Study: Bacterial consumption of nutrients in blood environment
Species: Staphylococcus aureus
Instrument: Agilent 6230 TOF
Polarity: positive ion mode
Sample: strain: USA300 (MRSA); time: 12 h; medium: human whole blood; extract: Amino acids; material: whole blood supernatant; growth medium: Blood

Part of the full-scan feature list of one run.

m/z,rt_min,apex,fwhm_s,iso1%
200.007,22.21,1.5e4,27,-
262.180,22.21,1.3e4,104,-
337.054,22.22,1.1e4,57,-
219.056,22.22,9.1e3,83,-
127.046,22.24,3.6e4,22,-
316.977,22.24,7.2e3,4,-
246.066,22.26,2.3e4,91,-
154.073,22.27,7.9e3,33,-
234.112,22.29,1.7e4,10,-
266.114,22.29,8.1e3,21,-
268.127,22.31,1.1e4,8,-
189.064,22.31,7.8e3,55,-
252.989,22.31,7.1e3,21,-
127.069,22.32,3.3e4,13,-
240.124,22.32,1.1e4,124,-
321.029,22.32,7.9e3,20,-
104.060,22.32,7.3e3,11,-
175.052,22.34,7.0e3,11,-
327.136,22.36,1.2e4,6,-
153.076,22.37,9.0e3,5,-
262.098,22.39,1.5e4,26,-
321.136,22.39,6.8e3,11,-
127.032,22.41,3.7e4,13,-
327.147,22.41,1.3e4,13,-
277.122,22.41,1.2e4,41,-
337.052,22.41,1.1e4,16,-
302.972,22.41,9.8e3,42,-
213.104,22.42,1.9e4,38,-
200.057,22.42,1.2e4,19,-
301.114,22.44,7.2e3,13,-
192.077,22.46,1.2e4,11,-
272.101,22.46,1.1e4,53,-
315.031,22.46,8.7e3,5,-
147.004,22.46,6.7e3,9,-
305.118,22.47,1.4e4,103,-
297.157,22.47,1.3e4,23,-
276.098,22.47,8.9e3,40,-
224.108,22.47,8.7e3,24,-
232.104,22.49,1.6e4,7,-
236.123,22.49,1.1e4,5,-
